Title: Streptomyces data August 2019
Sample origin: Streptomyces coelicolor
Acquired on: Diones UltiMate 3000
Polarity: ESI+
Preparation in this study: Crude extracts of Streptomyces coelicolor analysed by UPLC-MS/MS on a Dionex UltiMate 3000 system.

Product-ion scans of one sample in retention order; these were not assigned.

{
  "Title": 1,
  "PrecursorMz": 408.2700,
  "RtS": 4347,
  "mz_values": [161.071, 162.079, 175.087, 248.202, 268.109, 319.167, 376.238, 377.247, 383.737, 391.238, 393.240, 399.260, 399.751, 408.265],
  "intensity_values": [32, 2, 8, 3, 2, 2, 59, 1, 3, 5, 7, 4, 8, 100]
}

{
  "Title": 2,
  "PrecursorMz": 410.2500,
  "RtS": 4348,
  "mz_values": [161.071, 163.051, 176.083, 189.163, 210.177, 240.113, 336.169, 364.238, 365.224, 367.238, 378.248, 392.231],
  "intensity_values": [1, 1, 1, 2, 1, 11, 1, 35, 4, 8, 6, 100]
}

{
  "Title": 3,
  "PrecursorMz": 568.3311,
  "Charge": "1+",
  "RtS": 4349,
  "mz_values": [212.082, 290.093, 319.119, 320.127, 325.228, 487.250, 492.289, 493.298, 501.286, 504.252, 509.291, 519.276, 536.302, 568.329],
  "intensity_values": [6, 5, 14, 7, 5, 5, 7, 21, 32, 5, 6, 40, 100, 10]
}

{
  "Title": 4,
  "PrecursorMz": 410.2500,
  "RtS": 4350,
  "mz_values": [161.071, 163.051, 176.081, 177.068, 189.165, 240.113, 279.064, 364.238, 365.223, 367.239, 378.249, 382.254, 392.231, 393.217],
  "intensity_values": [1, 1, 1, 1, 1, 9, 1, 39, 1, 8, 7, 1, 100, 2]
}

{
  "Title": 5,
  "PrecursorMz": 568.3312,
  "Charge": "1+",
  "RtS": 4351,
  "mz_values": [212.082, 290.092, 319.119, 320.127, 325.228, 487.250, 491.284, 492.288, 493.297, 501.287, 509.291, 519.276, 536.302, 568.330],
  "intensity_values": [7, 5, 12, 7, 5, 5, 4, 8, 20, 30, 6, 39, 100, 9]
}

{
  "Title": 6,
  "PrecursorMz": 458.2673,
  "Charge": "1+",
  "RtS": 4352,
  "mz_values": [68.051, 135.056, 162.079, 167.082, 177.066, 276.197, 366.182, 380.232, 392.228, 392.271, 407.255, 408.228, 425.268, 440.255],
  "intensity_values": [4, 4, 11, 100, 9, 9, 4, 4, 4, 58, 9, 15, 9, 4]
}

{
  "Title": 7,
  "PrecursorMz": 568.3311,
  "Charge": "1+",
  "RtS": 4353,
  "mz_values": [212.082, 276.113, 290.092, 319.119, 320.126, 325.228, 487.251, 492.289, 493.297, 501.286, 509.292, 519.276, 536.302, 568.328],
  "intensity_values": [6, 4, 4, 12, 8, 4, 5, 6, 18, 31, 6, 36, 100, 8]
}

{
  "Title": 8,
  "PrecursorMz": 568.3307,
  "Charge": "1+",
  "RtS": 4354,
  "mz_values": [212.082, 290.092, 319.119, 320.127, 325.227, 487.249, 491.279, 492.289, 493.297, 501.286, 509.291, 519.276, 536.302, 568.328],
  "intensity_values": [6, 5, 14, 8, 5, 5, 5, 8, 19, 32, 6, 41, 100, 9]
}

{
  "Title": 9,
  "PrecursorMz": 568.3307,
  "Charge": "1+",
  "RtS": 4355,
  "mz_values": [212.082, 290.092, 319.119, 320.127, 325.226, 487.249, 492.290, 493.298, 501.286, 504.250, 509.292, 519.276, 536.302, 568.328],
  "intensity_values": [6, 4, 12, 9, 4, 5, 7, 20, 29, 4, 7, 38, 100, 8]
}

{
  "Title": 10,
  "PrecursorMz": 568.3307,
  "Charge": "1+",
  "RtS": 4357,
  "mz_values": [212.082, 290.093, 319.119, 320.127, 325.227, 487.250, 492.289, 493.297, 501.286, 504.252, 509.290, 519.276, 536.302, 568.330],
  "intensity_values": [6, 5, 13, 8, 5, 4, 6, 18, 29, 4, 6, 38, 100, 9]
}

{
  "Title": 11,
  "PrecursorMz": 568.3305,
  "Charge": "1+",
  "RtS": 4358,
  "mz_values": [212.082, 290.092, 319.119, 320.127, 325.227, 392.269, 487.249, 492.290, 493.297, 501.286, 509.290, 519.276, 536.302, 568.328],
  "intensity_values": [6, 4, 13, 9, 6, 4, 5, 8, 21, 31, 6, 40, 100, 9]
}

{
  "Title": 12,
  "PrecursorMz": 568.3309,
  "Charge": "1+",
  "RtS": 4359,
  "mz_values": [212.082, 290.092, 319.119, 320.126, 325.228, 487.249, 491.281, 492.288, 493.298, 501.286, 509.293, 519.276, 536.302, 568.330],
  "intensity_values": [7, 5, 12, 7, 5, 5, 4, 8, 18, 32, 6, 40, 100, 9]
}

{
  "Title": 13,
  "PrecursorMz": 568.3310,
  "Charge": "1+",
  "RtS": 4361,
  "mz_values": [212.082, 290.092, 319.119, 320.127, 325.228, 487.249, 492.290, 493.297, 501.286, 504.252, 509.292, 519.276, 536.302, 568.328],
  "intensity_values": [7, 5, 13, 9, 5, 5, 7, 20, 30, 5, 6, 42, 100, 9]
}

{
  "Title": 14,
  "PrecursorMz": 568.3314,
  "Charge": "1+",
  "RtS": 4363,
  "mz_values": [212.082, 290.092, 319.119, 320.126, 325.227, 487.249, 491.281, 492.288, 493.297, 501.286, 509.290, 519.276, 536.302, 568.329],
  "intensity_values": [5, 4, 11, 7, 5, 6, 5, 7, 20, 30, 5, 38, 100, 8]
}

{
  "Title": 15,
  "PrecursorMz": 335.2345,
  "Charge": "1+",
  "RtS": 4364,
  "mz_values": [57.071, 68.050, 114.055, 222.223, 262.219, 274.255, 281.222, 290.212, 292.227, 293.222, 317.222, 318.206, 318.245, 335.233],
  "intensity_values": [1, 2, 15, 2, 1, 5, 48, 1, 2, 8, 100, 4, 11, 30]
}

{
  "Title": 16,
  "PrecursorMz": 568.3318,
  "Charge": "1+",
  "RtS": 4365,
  "mz_values": [212.082, 290.092, 319.119, 320.127, 325.228, 487.251, 492.291, 493.297, 501.287, 504.253, 509.292, 519.276, 536.302, 568.329],
  "intensity_values": [6, 4, 12, 8, 5, 5, 7, 20, 30, 4, 6, 36, 100, 10]
}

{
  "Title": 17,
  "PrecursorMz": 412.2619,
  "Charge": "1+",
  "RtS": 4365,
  "mz_values": [68.050, 92.050, 109.077, 135.055, 161.071, 163.050, 232.206, 248.200, 250.216, 276.196, 304.191, 394.246, 395.230, 412.259],
  "intensity_values": [3, 3, 17, 87, 4, 9, 8, 4, 4, 9, 11, 21, 4, 100]
}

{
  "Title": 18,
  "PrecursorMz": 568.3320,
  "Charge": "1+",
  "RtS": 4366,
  "mz_values": [212.082, 290.092, 319.119, 320.127, 325.227, 487.251, 491.282, 492.289, 493.297, 501.286, 509.293, 519.276, 536.302, 568.327],
  "intensity_values": [5, 5, 12, 8, 5, 4, 4, 7, 19, 31, 6, 38, 100, 9]
}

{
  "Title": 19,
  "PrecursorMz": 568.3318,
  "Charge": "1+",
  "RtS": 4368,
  "mz_values": [212.082, 290.092, 319.118, 320.127, 325.228, 487.251, 491.279, 492.289, 493.297, 501.286, 509.291, 519.276, 536.302, 568.330],
  "intensity_values": [5, 4, 12, 8, 5, 6, 4, 6, 21, 28, 6, 37, 100, 10]
}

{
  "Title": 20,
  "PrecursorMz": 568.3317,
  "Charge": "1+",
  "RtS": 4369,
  "mz_values": [212.082, 290.092, 319.119, 320.127, 325.228, 487.251, 491.281, 492.288, 493.297, 501.286, 509.290, 519.276, 536.302, 568.330],
  "intensity_values": [6, 4, 13, 6, 4, 5, 4, 6, 20, 28, 5, 39, 100, 9]
}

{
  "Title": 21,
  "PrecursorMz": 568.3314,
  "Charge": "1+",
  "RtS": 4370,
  "mz_values": [212.082, 290.092, 319.119, 320.127, 325.227, 487.248, 491.280, 492.290, 493.297, 501.286, 509.292, 519.276, 536.302, 568.329],
  "intensity_values": [7, 4, 12, 7, 5, 5, 4, 7, 21, 33, 6, 42, 100, 9]
}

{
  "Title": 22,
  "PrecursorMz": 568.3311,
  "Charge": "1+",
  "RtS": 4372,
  "mz_values": [212.082, 319.119, 320.126, 325.227, 487.246, 491.280, 492.288, 493.297, 501.285, 504.251, 509.290, 519.276, 536.302, 568.326],
  "intensity_values": [5, 13, 7, 4, 5, 4, 8, 21, 29, 4, 5, 42, 100, 10]
}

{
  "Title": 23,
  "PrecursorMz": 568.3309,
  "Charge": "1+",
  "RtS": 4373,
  "mz_values": [212.082, 290.093, 319.119, 320.126, 325.227, 487.249, 491.280, 492.290, 493.297, 501.287, 509.292, 519.276, 536.302, 568.332],
  "intensity_values": [6, 4, 10, 8, 5, 4, 4, 7, 19, 30, 6, 38, 100, 11]
}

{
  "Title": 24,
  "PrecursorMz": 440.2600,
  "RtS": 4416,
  "mz_values": [57.071, 62.061, 81.071, 95.086, 155.010, 193.061, 205.061, 268.263, 299.258, 303.207, 380.233, 391.201, 408.228, 440.256],
  "intensity_values": [3, 13, 3, 5, 5, 4, 5, 8, 100, 14, 16, 6, 36, 14]
}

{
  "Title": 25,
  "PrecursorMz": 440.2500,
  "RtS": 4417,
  "mz_values": [62.061, 81.071, 95.086, 155.011, 193.061, 205.061, 268.264, 299.258, 303.207, 380.233, 391.201, 408.228, 423.226, 440.256],
  "intensity_values": [12, 4, 6, 6, 6, 8, 8, 100, 21, 26, 9, 57, 4, 20]
}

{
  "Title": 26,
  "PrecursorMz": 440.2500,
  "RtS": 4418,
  "mz_values": [62.061, 95.086, 193.061, 205.061, 268.263, 299.258, 303.207, 380.233, 390.217, 391.202, 408.228, 422.244, 423.227, 440.256],
  "intensity_values": [12, 8, 11, 13, 9, 100, 38, 46, 6, 16, 99, 6, 7, 37]
}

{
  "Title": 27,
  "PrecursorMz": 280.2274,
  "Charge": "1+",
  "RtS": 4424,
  "mz_values": [110.060, 126.056, 140.071, 154.086, 164.107, 178.123, 192.139, 192.911, 210.921, 220.206, 248.201, 262.216, 263.201, 280.227],
  "intensity_values": [1, 1, 11, 1, 1, 1, 4, 1, 1, 1, 35, 1, 1, 100]
}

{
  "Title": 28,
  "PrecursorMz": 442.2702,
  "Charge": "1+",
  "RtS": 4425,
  "mz_values": [177.066, 206.191, 219.040, 221.056, 222.185, 224.201, 242.092, 248.201, 268.108, 392.272, 394.249, 408.265, 409.272, 424.266],
  "intensity_values": [2, 2, 2, 12, 2, 2, 1, 3, 7, 3, 3, 14, 100, 2]
}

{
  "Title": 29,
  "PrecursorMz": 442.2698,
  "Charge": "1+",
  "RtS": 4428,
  "mz_values": [151.050, 177.065, 193.061, 206.191, 219.041, 221.056, 222.186, 224.201, 242.092, 268.108, 392.271, 394.249, 408.265, 409.273],
  "intensity_values": [2, 2, 1, 4, 3, 23, 3, 4, 2, 7, 2, 4, 15, 100]
}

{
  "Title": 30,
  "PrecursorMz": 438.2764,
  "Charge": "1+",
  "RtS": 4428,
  "mz_values": [367.273, 382.285, 392.269, 393.253, 395.256, 406.287, 409.274, 410.280, 420.304, 438.274],
  "intensity_values": [2, 5, 27, 3, 3, 3, 1, 100, 2, 13]
}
